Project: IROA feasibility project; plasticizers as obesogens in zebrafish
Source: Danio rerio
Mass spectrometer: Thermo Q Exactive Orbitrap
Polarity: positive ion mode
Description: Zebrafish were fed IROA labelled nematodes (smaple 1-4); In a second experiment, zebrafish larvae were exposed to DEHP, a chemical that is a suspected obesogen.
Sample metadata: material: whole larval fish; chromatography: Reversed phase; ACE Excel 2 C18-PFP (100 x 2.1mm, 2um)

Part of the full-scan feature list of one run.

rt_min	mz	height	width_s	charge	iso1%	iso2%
11.42	223.096	2.9e5	2	1	11	-
11.42	141.044	1.6e5	2	-	-	-
11.42	144.048	1.5e5	3	-	-	-
11.42	151.533	1.0e5	2	-	-	-
11.42	181.122	9.5e4	3	-	-	-
11.42	435.232	6.2e4	14	-	-	-
11.42	304.094	5.3e4	2	-	-	-
11.42	597.216	2.0e5	2	-	-	-
11.42	190.086	1.7e5	2	-	-	-
11.42	834.347	1.3e5	2	1	58	-
11.42	569.218	1.3e5	2	-	-	-
11.42	386.138	8.6e4	3	-	-	-
11.42	330.076	7.5e4	3	-	-	-
11.42	862.347	7.2e4	1	1	51	-
11.42	156.070	7.0e4	3	-	-	-
11.42	121.077	6.8e4	2	-	-	-
11.42	856.324	6.6e4	2	-	-	-
11.42	881.316	6.3e4	1	-	-	-
11.42	389.645	6.2e4	2	2	61	-
11.42	109.022	6.1e4	2	-	-	-
11.42	172.046	5.6e4	2	-	-	-
11.42	878.308	5.4e4	2	2	72	-
11.42	317.135	4.6e4	1	-	-	-
11.42	152.552	2.7e5	3	2	12	-
11.42	185.060	2.4e5	2	-	-	-
11.42	107.049	2.2e5	2	-	-	-
11.42	289.049	2.1e5	2	1	15	-
11.42	232.058	2.1e5	2	-	-	-
11.42	192.065	1.9e5	2	-	-	-
11.42	333.582	1.8e5	2	2	48	-
11.42	361.614	1.1e5	1	2	31	-
11.42	124.515	1.0e5	2	-	-	-
11.42	167.537	9.5e4	3	-	-	-
11.42	186.054	9.2e4	3	-	-	-
11.42	132.540	6.6e4	2	-	-	-
11.42	104.062	6.6e4	2	-	-	-
11.42	369.111	6.2e4	2	-	-	-
11.42	245.059	5.5e4	2	-	-	-
11.43	144.563	2.2e5	2	-	-	-
11.43	77.038	2.0e5	2	-	-	-
11.43	91.054	1.6e5	2	-	-	-
11.43	148.076	1.5e5	2	-	-	-
11.43	133.520	9.8e4	3	-	-	-
11.43	79.054	8.6e4	2	-	-	-
11.43	257.081	7.4e4	2	-	-	-
11.43	884.326	6.3e4	2	1	59	-
11.43	135.557	6.0e4	2	-	-	-
11.43	205.573	5.0e4	2	-	-	-
11.43	417.678	4.8e4	1	-	-	-
11.43	123.033	1.7e5	3	-	-	-
11.43	249.563	1.2e5	2	2	33	-
11.43	598.219	7.5e4	2	-	-	-
11.43	570.216	6.5e4	1	-	-	-
11.43	98.096	6.3e4	3	-	-	-
11.43	156.030	5.8e4	2	-	-	-
11.43	363.121	5.1e4	3	-	-	-
11.43	311.196	5.1e4	2	-	-	-
11.43	553.249	4.6e4	1	-	-	-
11.43	166.545	4.2e4	3	-	-	-
11.44	345.112	1.4e5	3	-	-	-
11.44	142.525	9.9e4	2	-	-	-
11.44	104.057	5.6e4	2	-	-	-
11.44	413.101	5.6e4	1	-	-	-
11.44	84.081	4.8e4	7	-	-	-
11.44	614.245	1.9e5	1	1	42	-
11.44	636.224	7.1e4	1	-	-	-
11.44	437.180	5.0e4	1	-	-	-
11.44	211.169	4.9e4	13	-	-	-
11.44	118.065	2.0e5	4	-	-	-
11.44	97.076	7.8e4	325	-	-	-
11.44	204.565	6.1e4	2	-	-	-
11.44	84.057	5.8e4	5	-	-	-
11.45	248.555	1.9e5	2	-	-	-
11.45	74.023	5.7e4	3	-	-	-
11.45	226.559	1.9e5	2	2	34	-
11.45	144.081	1.3e5	2	-	-	-
11.45	171.137	9.4e4	4	-	-	-
11.45	317.195	9.1e4	2	-	-	-
11.45	608.224	4.7e4	2	1	24	-
11.45	115.054	4.3e4	2	-	-	-
11.45	88.023	2.0e5	8	-	-	-
11.45	653.257	1.7e5	2	1	42	-
11.45	343.106	1.6e5	2	-	-	-
11.45	108.536	9.9e4	3	-	-	-
11.45	271.068	9.2e4	2	-	-	-
11.45	304.140	9.1e4	2	-	-	-
11.45	339.176	8.7e4	2	1	16	-
11.45	170.060	7.6e4	2	-	-	-
11.45	299.185	4.9e4	2	-	-	-
11.45	675.237	4.2e4	2	-	-	-
11.45	261.159	4.1e4	2	-	-	-
11.46	111.541	3.1e5	6	-	-	-
11.46	631.276	2.6e5	2	1	43	-
11.46	132.080	2.5e5	2	1	12	-
11.46	187.087	2.1e5	2	-	-	-
11.46	143.072	6.6e4	2	-	-	-
11.46	152.036	5.3e4	1	-	-	-
11.46	175.576	4.6e4	2	-	-	-
11.46	476.195	4.6e4	1	2	54	-
11.46	311.182	4.1e4	3	-	-	-
